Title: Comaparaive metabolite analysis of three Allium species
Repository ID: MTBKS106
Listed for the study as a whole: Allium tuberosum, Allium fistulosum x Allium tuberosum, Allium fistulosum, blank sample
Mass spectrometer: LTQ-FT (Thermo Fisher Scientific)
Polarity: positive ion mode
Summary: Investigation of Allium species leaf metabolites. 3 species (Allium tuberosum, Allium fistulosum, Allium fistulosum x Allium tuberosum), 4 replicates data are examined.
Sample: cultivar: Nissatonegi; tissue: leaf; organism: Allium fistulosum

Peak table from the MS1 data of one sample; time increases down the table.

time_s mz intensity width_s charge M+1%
1037 885.312 9.0e4 7 - -
1039 205.097 7.6e5 9 1 11
1039 205.098 1.1e5 9 - -
1044 235.180 1.6e5 9 - -
1049 698.250 2.5e5 10 - -
1049 388.588 1.3e5 10 - -
1051 487.166 1.9e5 10 - -
1053 235.180 1.9e5 25 - -
1053 313.070 1.0e5 8 2 24
1055 506.187 4.8e5 10 1 17
1055 773.213 1.1e5 10 1 40
1055 708.120 8.6e4 10 - -
1061 235.181 1.7e5 7 - -
1078 307.562 1.2e5 12 - -
1080 738.131 1.4e5 16 1 29
1080 619.097 1.2e5 16 1 26
1080 536.206 8.7e4 14 - -
1082 536.198 9.2e5 14 1 31
1082 1054.363 5.9e5 12 1 48
1082 235.181 2.5e5 18 - -
1082 611.161 1.6e5 8 - -
1082 843.278 1.4e5 10 1 46
1082 487.166 1.2e5 10 - -
1082 1054.333 1.2e5 10 1 50
1084 805.214 6.4e5 10 2 68
1084 546.131 5.1e5 10 2 42
1084 649.219 4.9e5 10 1 25
1084 325.113 3.0e5 10 1 18
1084 1064.297 2.8e5 10 2 93
1084 1037.337 2.7e5 8 1 43
1084 328.075 2.4e5 14 2 32
1084 519.171 1.6e5 12 - -
1084 572.083 1.5e5 14 - -
1084 1090.249 1.0e5 10 1 50
1088 235.181 2.1e5 12 - -
1088 1111.277 1.7e5 6 - -
1092 1257.336 1.1e6 11 1 62
1092 656.131 2.6e5 9 2 51
1092 1257.838 2.1e5 6 - -
1092 1311.255 9.2e4 9 - -
1095 1257.294 2.7e5 13 1 61
1095 1042.236 1.2e5 11 2 70
1097 773.247 9.3e4 11 1 51
1099 773.213 3.8e6 11 1 40
1099 800.175 2.6e5 8 2 71
1099 1057.241 1.5e5 8 2 90
1099 790.241 1.3e5 11 - -
1099 434.584 9.8e4 11 2 39
1101 235.181 2.6e5 18 - -
1101 1287.303 1.1e5 8 - -
1103 1287.347 8.8e5 10 1 65
1103 671.136 2.5e5 10 2 63
1103 1287.849 1.7e5 8 1 38
1111 470.108 4.1e5 10 1 14
1116 235.181 1.6e5 7 - -
1118 307.000 9.4e4 7 - -
1120 235.180 1.9e5 13 - -
1122 306.999 9.9e4 27 1 16
1126 575.104 2.7e5 18 - -
1126 1112.309 1.8e5 18 1 54
1126 1122.242 1.6e5 14 2 72
1126 1149.201 1.2e5 18 1 58
1132 1095.283 9.7e5 18 1 55
1132 575.606 1.4e5 18 - -
1134 423.180 1.3e5 8 - -
1136 470.108 6.7e5 11 1 14
1143 298.285 1.0e5 9 - -
1161 389.217 1.2e5 8 1 29
1161 380.033 1.0e5 7 - -
1168 235.180 2.1e5 24 - -
1172 374.144 9.1e4 11 - -
1177 235.181 2.0e5 8 1 14
1179 387.201 1.1e6 9 1 16
1179 404.228 4.4e5 9 1 23
1179 773.395 2.0e5 8 - -
1179 414.161 1.1e5 6 2 47
1179 606.161 1.1e5 9 - -
1179 262.090 1.1e5 9 - -
1184 235.180 2.2e5 24 1 19
1184 766.289 1.5e5 8 - -
1188 380.094 5.6e6 8 1 1
1188 381.098 8.3e5 10 1 6
1188 759.181 2.0e5 6 - -
1188 736.205 1.4e5 8 - -
1191 380.094 2.9e6 8 1 3
1194 235.181 1.8e5 8 - -
1195 611.160 3.1e5 8 1 36
1195 676.096 1.3e5 19 1 18
1202 589.191 1.4e5 8 - -
1204 470.108 2.0e5 25 1 12
1204 786.280 9.0e4 8 1 36
1213 382.110 6.0e5 9 1 14
1213 235.181 1.8e5 6 - -
1222 306.999 9.0e4 32 1 16
1223 773.213 2.1e5 9 1 35
1231 235.180 2.0e5 9 - -
1233 224.012 9.4e4 7 - -
1236 241.074 1.1e5 14 - -
1239 224.012 9.5e4 7 - -
1246 350.217 1.1e5 7 - -
1248 470.108 3.8e5 20 1 13
1248 235.180 2.3e5 32 - -
1256 224.012 9.1e4 21 - -
1267 611.160 3.3e6 8 1 35
1267 638.121 4.3e5 8 2 53
1267 353.557 2.3e5 8 2 36
1267 949.263 2.1e5 8 1 42
1267 1221.317 1.5e5 8 - -
1267 830.122 1.0e5 10 1 37
1269 235.181 2.5e5 8 1 16
1280 470.108 8.7e5 13 1 16
1285 235.180 2.2e5 39 - -
1287 503.191 3.4e5 8 1 22
1287 538.228 1.2e5 8 - -
1290 224.012 1.0e5 25 - -
1298 473.201 1.5e5 10 1 29
1302 1081.302 2.2e5 8 1 59
1302 1111.312 1.2e5 8 1 57
1310 224.012 1.0e5 22 - -
1312 380.033 9.4e4 12 - -
1314 395.191 1.2e5 8 - -
1316 1081.302 2.8e5 10 1 48
1318 224.012 1.1e5 32 - -
1318 568.114 9.7e4 10 2 45
1320 235.180 2.0e5 14 - -
1322 1111.313 3.2e5 8 1 46
1326 448.218 1.6e5 10 - -
1326 269.138 1.2e5 8 - -
1330 235.181 2.0e5 6 - -
1336 235.180 2.0e5 8 - -
1336 949.260 1.3e5 10 1 42
1338 609.217 1.1e5 8 - -
1341 448.217 9.5e4 10 - -
1346 235.180 2.2e5 21 - -
1350 611.160 9.3e4 7 - -
1352 919.250 2.0e5 15 - -
1353 386.015 1.2e5 253 - -
1359 920.254 9.9e4 15 1 30
1361 371.206 1.8e5 10 - -
1363 589.191 3.2e5 8 1 35
1363 624.228 1.9e5 10 1 30
1363 702.148 1.1e5 8 - -
1367 235.181 2.0e5 8 - -
1367 224.012 1.2e5 19 - -
1375 224.012 1.2e5 23 - -
1390 235.181 2.1e5 7 - -
1392 371.206 6.3e5 9 1 20
1392 388.233 2.3e5 9 1 19
1394 235.180 2.5e5 9 - -
1395 502.080 9.8e4 36 - -
1397 969.398 8.7e4 8 - -
1403 354.067 1.1e5 9 - -
1403 337.041 8.6e4 12 - -
1405 235.180 2.2e5 14 - -
1409 1197.626 3.1e5 8 1 65
1409 448.218 1.1e5 8 - -
1411 1051.569 8.7e5 9 1 56
1411 371.206 4.2e5 10 1 19
1411 235.180 2.3e5 14 - -
1411 1051.540 1.6e5 9 1 43
1411 388.233 1.6e5 10 - -
1423 235.181 2.1e5 6 - -
1425 1193.597 8.8e5 11 1 56
1425 633.266 1.6e5 11 2 64
1425 653.779 1.4e5 9 2 72
1425 1228.634 1.1e5 9 - -
1429 969.376 1.6e5 13 - -
1429 534.107 1.4e5 19 - -
1429 224.012 1.4e5 45 - -
1432 969.399 1.4e6 9 1 48
1432 1047.539 1.2e6 9 1 55
1432 512.162 2.6e5 9 2 43
1432 1047.509 2.2e5 6 1 57
1432 560.238 1.8e5 11 2 40
1432 1082.577 1.0e5 6 - -
1434 235.181 2.2e5 8 - -
1440 645.783 8.6e5 11 2 74
1440 1212.643 4.4e5 11 1 86
1440 235.181 3.6e5 11 1 16
1440 1222.576 3.2e5 7 2 160
1440 625.270 1.7e5 11 2 67
1440 1177.678 1.2e5 12 - -
1440 224.012 9.2e4 11 - -
1440 698.785 8.6e4 10 2 65
1443 1177.603 6.1e6 10 1 64
1443 1178.107 1.3e6 9 1 34
1443 1186.120 1.9e5 9 2 104
1443 885.488 1.4e5 13 1 47
1443 1179.540 1.2e5 12 - -
1445 1104.577 7.0e5 10 2 113
1445 1178.572 4.7e5 14 1 34
1445 1104.544 1.1e5 10 2 129
1445 1113.091 1.0e5 10 2 107
1446 1031.545 8.1e6 10 1 55
1446 1031.518 1.9e6 10 1 58
1446 235.181 4.0e5 20 1 15
1446 1032.049 2.4e5 8 1 31
1446 1149.548 1.8e5 10 2 101
1448 572.754 5.6e5 12 2 56
1448 1031.576 4.5e5 14 - -
1448 1066.583 4.4e5 12 1 54
1448 1076.518 2.1e5 7 2 96
1448 572.745 1.0e5 10 - -
1448 1031.604 1.0e5 14 1 56
1448 1149.483 9.8e4 12 1 64
1454 969.401 3.8e5 10 1 48
1456 609.272 1.2e5 20 1 33
1456 386.015 8.9e4 12 - -
1458 1017.529 3.3e6 10 1 54
1458 565.746 3.7e5 10 2 62
1458 1052.568 3.3e5 10 1 59
1458 1018.508 3.0e5 10 1 32
1458 224.012 1.5e5 28 - -
1458 560.238 1.2e5 10 2 53
1458 241.075 1.2e5 12 - -
1458 1135.467 1.1e5 10 1 53
1460 1047.542 9.7e5 8 1 57
1460 1047.512 1.8e5 8 1 54
1462 380.032 1.5e5 202 - -
1464 235.181 2.5e5 10 - -
1466 386.015 1.0e5 11 - -
1468 457.207 1.1e5 9 - -
1478 885.508 3.0e5 9 1 44
1478 1003.423 2.5e5 11 1 49
1478 224.012 1.9e5 13 - -
1478 885.399 1.3e5 11 1 47
1478 885.528 1.1e5 9 1 46
1480 885.484 6.4e6 9 1 44
1480 920.525 6.1e5 9 1 51
1480 499.725 4.2e5 11 2 35
1480 376.039 3.6e5 9 1 15
1480 235.181 3.3e5 19 - -
1480 886.448 2.3e5 9 - -
1480 930.459 1.7e5 7 2 102
1480 241.075 1.3e5 12 - -
1482 224.012 1.5e5 11 - -
1482 1193.599 1.2e5 9 1 51
1482 609.291 9.0e4 67 - -
1483 241.074 1.2e5 63 - -
1495 552.153 1.5e5 10 1 22
1497 1193.595 3.5e5 8 1 58
1497 1210.622 9.1e4 8 1 50
1499 235.181 2.3e5 8 - -
1501 1047.537 1.4e5 10 1 46
1505 457.207 4.0e5 10 1 22
1505 474.233 1.6e5 10 1 22
1509 235.180 2.3e5 49 1 16
1516 241.074 1.2e5 29 1 8
1516 386.015 1.1e5 64 1 22
1519 224.012 1.7e5 49 - -
1528 235.181 2.2e5 6 - -
1528 454.113 2.2e5 11 1 16
1540 235.181 2.5e5 8 1 16
1540 241.074 1.2e5 21 - -
1544 1079.265 4.2e5 12 1 53
1544 235.180 2.6e5 25 1 16
1548 241.075 1.1e5 10 - -
1556 1109.276 4.2e5 14 1 59
1564 1139.285 1.5e5 10 1 57
1567 235.181 2.8e5 8 - -
1567 224.012 9.7e4 41 - -
1581 378.036 2.6e5 8 - -
1583 1079.265 2.0e5 10 1 51
1585 235.180 3.0e5 12 - -
1593 807.344 3.2e5 9 1 43
1593 1109.276 1.2e5 13 1 51
1598 241.075 1.2e5 11 - -
1604 235.180 3.1e5 17 1 16
1604 380.032 1.6e5 146 - -
1604 1150.059 1.4e5 10 - -
1604 1149.858 1.2e5 12 - -
1604 1150.259 9.5e4 12 - -
1604 1149.658 9.5e4 10 1 45
1604 1423.590 8.6e4 10 1 47
1606 241.075 1.3e5 10 1 9
1608 224.186 1.4e5 12 - -
1619 807.344 5.2e5 9 1 47
1627 235.180 3.1e5 29 - -
1627 378.036 2.7e5 11 - -
1641 315.093 9.9e4 9 - -
1646 235.180 2.8e5 27 - -
1658 224.012 8.8e4 20 - -
1666 241.075 1.5e5 7 - -
1675 1103.101 1.2e5 38 - -
1676 789.333 1.3e5 9 1 34
1678 221.066 1.5e5 9 - -
1680 1102.851 9.0e4 44 2 114
1686 235.181 2.5e5 7 1 19
1689 241.074 1.7e5 20 - -
1691 224.012 8.6e4 44 - -
1695 235.180 3.0e5 38 - -
1707 241.075 1.5e5 8 - -
1715 315.093 1.5e5 33 - -
1717 235.180 3.0e5 20 1 16
1721 241.075 1.7e5 7 1 8
1722 224.012 9.8e4 42 - -
1724 241.074 1.9e5 31 1 8
1731 235.180 3.0e5 30 - -
1751 235.180 3.0e5 22 1 16
1751 241.074 2.2e5 34 - -
1754 241.075 2.0e5 7 - -
1762 457.115 1.6e5 9 1 22
1762 224.012 1.0e5 33 - -
1764 241.075 2.2e5 13 - -
1764 609.289 9.5e4 148 - -
1773 241.074 2.2e5 19 1 9
1784 241.074 2.3e5 17 1 5
1788 474.142 1.2e5 10 - -
1794 235.180 3.2e5 36 1 16
1798 235.181 2.8e5 13 1 19
1803 241.074 2.3e5 11 - -
1803 224.012 1.1e5 34 - -
1811 224.012 1.1e5 11 - -
1824 241.075 2.2e5 8 - -
1828 241.074 2.6e5 17 - -
1828 282.101 1.1e5 107 - -
1828 609.289 9.8e4 65 - -
1830 224.012 1.1e5 12 - -
1832 235.181 2.9e5 8 1 14
1832 241.075 2.5e5 8 - -
1834 224.012 1.2e5 29 - -
1839 235.181 2.5e5 8 - -
1849 224.012 1.1e5 8 - -
1853 315.093 2.3e5 124 - -
1855 645.292 9.5e4 15 1 48
1857 241.075 2.6e5 8 - -
1857 224.012 1.1e5 25 - -
1861 241.074 2.7e5 21 - -
1876 378.036 2.7e5 8 - -
1878 241.074 2.7e5 20 - -
1880 235.180 3.1e5 51 - -
1880 224.012 1.2e5 38 - -
1896 241.074 2.7e5 14 1 7
1902 235.180 2.8e5 26 - -
1904 224.012 1.3e5 42 - -
1908 235.181 2.5e5 8 - -
1910 609.289 9.4e4 19 - -
1912 332.279 1.4e5 9 - -
1915 241.074 2.8e5 15 - -
1923 241.074 2.7e5 13 - -
1932 241.074 2.7e5 15 1 5
1934 235.180 3.0e5 19 - -
1934 282.101 1.1e5 44 - -
1936 235.028 1.3e5 12 - -
1944 241.074 2.9e5 23 - -
1946 235.181 2.8e5 8 - -
1950 235.180 3.0e5 17 - -
1957 224.012 1.2e5 30 - -
1963 241.075 2.7e5 9 - -
1965 235.181 2.8e5 15 1 16
1965 314.269 8.8e4 7 - -
1968 235.180 3.3e5 20 - -
1974 235.181 2.6e5 11 - -
1974 224.012 1.3e5 34 - -
1976 241.074 3.2e5 20 - -
1985 253.038 9.2e4 9 - -
1987 241.074 3.0e5 13 - -
1988 314.269 2.3e5 9 1 25
1988 235.028 1.0e5 12 - -
1990 253.039 1.4e5 10 - -
1994 241.074 3.2e5 17 - -
1997 224.012 1.3e5 11 - -
2012 235.180 3.2e5 50 - -
2014 224.012 1.4e5 21 - -
2018 224.012 1.2e5 5 - -
2018 282.101 9.9e4 7 - -
2023 316.284 1.8e6 10 1 2
2023 241.075 3.1e5 7 - -
2024 316.284 2.2e6 5 1 2
2024 317.288 5.4e5 10 1 9
2026 224.012 1.4e5 10 - -
2028 235.180 3.2e5 18 1 17
2029 241.075 3.3e5 7 - -
2029 224.012 1.4e5 14 - -
2036 235.180 3.2e5 22 - -
2036 241.075 3.2e5 7 - -
2038 810.416 6.1e5 1681 - -
2039 241.074 3.8e5 8 - -
2044 316.284 2.0e5 8 1 28
2046 235.181 2.9e5 6 - -
2046 332.279 1.0e5 11 - -
2049 224.012 1.5e5 15 - -
2052 241.074 3.3e5 15 - -
2054 810.917 5.2e5 1709 - -
2054 282.101 1.4e5 7 - -
2056 235.180 3.1e5 17 - -
2060 241.074 3.3e5 5 - -
2063 241.074 3.4e5 7 - -
2065 224.012 1.5e5 39 - -
2068 241.074 3.7e5 18 - -
2071 316.284 3.9e5 9 1 25
2076 235.180 3.3e5 30 - -
2079 282.101 1.5e5 7 - -
2081 1013.064 1.1e5 36 - -
2083 224.012 1.5e5 11 - -
2083 316.092 1.1e5 20 - -
2085 609.291 1.1e5 23 - -
2085 1349.748 1.0e5 31 3 210
2085 810.399 9.5e4 81 - -
2085 821.637 8.7e4 23 - -
